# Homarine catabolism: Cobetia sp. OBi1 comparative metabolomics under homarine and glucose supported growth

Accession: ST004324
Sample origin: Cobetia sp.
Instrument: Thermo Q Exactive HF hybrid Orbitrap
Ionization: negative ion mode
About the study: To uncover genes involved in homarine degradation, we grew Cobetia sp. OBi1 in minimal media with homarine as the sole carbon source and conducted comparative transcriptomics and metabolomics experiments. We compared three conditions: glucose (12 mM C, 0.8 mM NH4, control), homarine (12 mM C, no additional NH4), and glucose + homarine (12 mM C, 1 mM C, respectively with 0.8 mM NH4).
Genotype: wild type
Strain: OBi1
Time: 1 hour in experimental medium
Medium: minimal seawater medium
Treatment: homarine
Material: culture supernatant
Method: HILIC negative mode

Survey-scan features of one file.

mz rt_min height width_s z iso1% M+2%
138.067 7.96 9.4e4 10 - - -
116.959 7.98 5.7e4 6 - - -
184.991 8.01 1.2e5 10 - - -
129.055 8.01 6.8e4 8 - - -
62.984 8.01 6.6e4 12 - - -
389.930 8.02 1.5e5 14 - - -
188.093 8.02 8.7e4 37 - - -
311.953 8.04 1.8e5 14 - - -
398.068 8.04 9.0e4 9 - - -
337.907 8.04 8.3e4 11 - - -
249.970 8.04 7.7e4 17 - - -
114.935 8.04 7.4e4 9 - - -
312.173 8.04 7.4e4 11 - - -
108.045 8.04 6.2e4 11 - - -
139.982 8.05 3.2e5 13 - - -
127.029 8.05 7.8e4 10 - - -
139.990 8.07 8.3e4 8 - - -
151.025 8.07 8.3e4 12 - - -
79.956 8.10 1.5e5 13 - - -
255.067 8.10 9.6e4 10 - - -
138.985 8.10 5.6e4 9 - - -
93.017 8.10 5.2e4 8 - - -
143.034 8.12 2.2e5 11 - - -
74.024 8.12 9.6e4 17 - - -
81.045 8.13 4.0e5 14 - - -
120.959 8.13 2.9e5 11 - - -
415.029 8.13 6.4e4 7 - - -
133.991 8.13 6.1e4 16 - - -
138.989 8.15 1.7e5 14 - - -
125.035 8.15 1.5e5 14 - - -
212.132 8.15 1.0e5 9 - - -
156.943 8.15 9.0e4 48 - - -
174.954 8.16 2.1e5 47 - - -
269.046 8.16 7.5e4 5 - - -
99.008 8.16 4.9e4 7 - - -
238.089 8.18 8.6e4 33 - - -
236.953 8.18 6.3e4 11 - - -
120.056 8.20 2.2e5 5 - - -
116.034 8.20 2.0e5 11 - - -
105.018 8.20 1.6e5 9 - - -
147.067 8.20 1.3e5 16 - - -
189.077 8.20 9.0e4 9 - - -
154.087 8.20 8.2e4 10 - - -
137.035 8.20 8.1e4 7 - - -
177.078 8.20 6.9e4 11 - - -
217.108 8.20 5.4e4 4 - - -
111.019 8.21 1.1e5 15 - - -
448.181 8.21 8.5e4 9 - - -
123.901 8.23 8.5e4 44 - - -
215.082 8.23 6.9e4 9 - - -
230.013 8.26 2.0e5 12 - - -
61.027 8.28 8.2e4 38 - - -
136.891 8.29 9.2e4 15 - - -
116.071 8.29 4.9e4 8 - - -
87.019 8.31 6.4e4 12 - - -
109.941 8.31 6.3e4 13 - - -
130.956 8.31 4.9e4 6 - - -
115.003 8.31 4.7e4 7 - - -
92.024 8.32 3.9e5 5 - - -
82.040 8.32 3.8e5 5 - - -
65.013 8.32 2.8e5 4 - - -
136.051 8.32 2.7e5 4 - - -
163.062 8.32 2.6e5 4 - - -
148.051 8.32 2.1e5 9 - - -
133.051 8.32 1.9e5 16 - - -
138.067 8.32 1.7e5 8 - - -
110.035 8.32 1.6e5 9 - - -
122.035 8.32 1.4e5 13 - - -
95.024 8.32 1.4e5 36 - - -
227.152 8.32 1.1e5 26 - - -
186.078 8.32 1.1e5 10 - - -
175.062 8.32 1.1e5 14 - - -
162.067 8.32 8.0e4 4 - - -
173.083 8.32 7.8e4 11 - - -
366.887 8.32 7.0e4 14 - - -
98.966 8.34 1.3e5 9 - - -
288.910 8.35 3.7e5 15 - - -
134.894 8.35 3.6e5 12 - - -
295.051 8.35 2.1e5 17 - - -
297.047 8.35 1.3e5 18 - - -
92.927 8.35 1.0e5 10 - - -
169.834 8.35 1.0e5 11 - - -
235.922 8.35 9.2e4 13 - - -
246.008 8.35 8.1e4 16 - - -
136.012 8.35 7.1e4 11 - - -
132.867 8.35 6.8e4 7 - - -
124.121 8.37 3.3e5 13 - - -
171.066 8.37 2.6e5 10 - - -
94.924 8.37 8.7e4 9 - - -
172.007 8.37 7.6e4 9 - - -
141.000 8.38 3.9e5 27 - - -
209.934 8.38 2.1e5 17 - - -
93.018 8.38 1.3e5 20 - - -
246.057 8.38 9.7e4 8 - - -
167.836 8.38 7.1e4 9 - - -
96.969 8.40 4.1e5 12 - - -
170.833 8.40 1.6e5 15 - - -
287.912 8.40 1.2e5 17 - - -
157.011 8.40 1.2e5 53 - - -
117.018 8.40 7.8e4 19 - - -
406.903 8.40 7.7e4 11 - - -
146.097 8.40 5.6e4 10 - - -
92.050 8.41 2.5e5 51 - - -
364.890 8.41 1.7e5 19 - - -
127.076 8.41 9.1e4 13 - - -
72.008 8.41 8.5e4 18 - - -
201.077 8.41 6.2e4 7 - - -
149.045 8.43 2.3e5 10 - - -
210.060 8.45 3.9e5 17 - - -
141.000 8.45 3.5e5 16 - - -
94.992 8.45 8.3e4 15 - - -
79.956 8.45 5.9e4 8 - - -
177.981 8.46 2.9e5 13 - - -
227.058 8.46 8.9e4 47 - - -
133.991 8.46 6.2e4 7 - - -
239.096 8.48 7.3e4 11 - - -
179.034 8.49 3.0e5 13 - - -
211.278 8.49 1.8e5 24 - - -
137.986 8.49 7.1e4 8 - - -
212.132 8.51 1.4e5 41 - - -
135.044 8.51 1.3e5 15 - - -
283.630 8.51 8.3e4 60 - - -
124.046 8.51 5.4e4 7 - - -
111.055 8.52 1.9e5 8 - - -
65.997 8.52 1.3e5 17 - - -
61.027 8.52 9.5e4 27 - - -
170.996 8.52 8.3e4 10 - - -
336.899 8.52 7.8e4 51 - - -
82.960 8.52 7.4e4 18 - - -
145.051 8.54 2.5e5 7 - - -
173.082 8.55 9.5e4 6 - - -
100.039 8.55 8.4e4 80 - - -
137.035 8.55 7.3e4 17 - - -
158.016 8.55 6.1e4 12 - - -
93.044 8.57 3.1e5 8 - - -
121.051 8.57 2.2e5 8 - - -
159.067 8.57 1.1e5 9 - - -
110.975 8.57 8.5e4 17 - - -
72.008 8.57 7.4e4 8 - - -
91.029 8.59 4.1e5 7 - - -
120.056 8.59 2.3e5 7 - - -
133.051 8.59 1.8e5 8 - - -
157.051 8.59 1.3e5 7 - - -
212.018 8.59 1.3e5 24 - - -
147.067 8.59 1.2e5 5 - - -
107.024 8.59 1.2e5 8 - - -
96.056 8.60 9.1e4 12 - - -
168.050 8.60 8.2e4 27 - - -
114.934 8.60 7.5e4 16 - - -
135.029 8.62 2.4e5 14 - - -
110.024 8.62 1.9e5 10 - - -
200.997 8.62 9.7e4 6 - - -
215.082 8.62 6.3e4 8 - - -
322.070 8.66 8.9e4 9 - - -
66.009 8.66 6.8e4 7 - - -
227.152 8.69 1.0e5 36 - - -
201.077 8.69 6.8e4 20 - - -
123.956 8.71 6.0e4 8 - - -
239.140 8.73 9.7e4 30 - - -
161.045 8.73 7.4e4 10 - - -
63.961 8.73 5.6e4 24 - - -
74.024 8.76 1.0e5 37 - - -
115.003 8.76 7.1e4 4 - - -
105.045 8.77 2.5e5 9 - - -
118.040 8.77 2.0e5 6 - - -
186.078 8.77 1.8e5 20 - - -
93.017 8.77 8.9e4 15 - - -
146.072 8.77 8.9e4 7 - - -
175.062 8.77 8.4e4 14 - - -
82.040 8.79 3.0e5 5 - - -
92.024 8.79 2.7e5 4 - - -
136.051 8.79 2.4e5 11 - - -
82.029 8.79 2.2e5 4 - - -
132.029 8.79 1.3e5 22 - - -
108.019 8.79 8.9e4 18 - - -
100.003 8.79 6.8e4 5 - - -
141.000 8.80 3.2e5 64 - - -
117.018 8.82 8.5e4 30 - - -
96.056 8.82 7.4e4 6 - - -
413.050 8.83 3.3e5 11 - - -
164.035 8.83 7.3e4 8 - - -
212.938 8.83 5.8e4 7 - - -
107.024 8.85 1.3e5 25 - - -
234.922 8.85 9.0e4 34 - - -
354.996 8.87 2.3e5 11 - - -
376.978 8.87 1.3e5 11 - - -
114.934 8.87 7.1e4 14 - - -
169.098 8.87 7.0e4 18 - - -
314.931 8.87 6.8e4 9 - - -
112.985 8.87 6.7e4 6 - - -
177.996 8.88 8.6e4 13 - - -
311.902 8.88 8.5e4 31 - - -
117.928 8.90 9.7e4 93 - - -
406.903 8.90 9.7e4 41 - - -
215.083 8.90 6.6e4 9 - - -
133.991 8.90 6.2e4 6 - - -
117.091 8.91 1.0e5 53 - - -
221.155 8.91 8.1e4 11 - - -
391.909 8.91 7.5e4 28 - - -
61.027 8.93 8.4e4 19 - - -
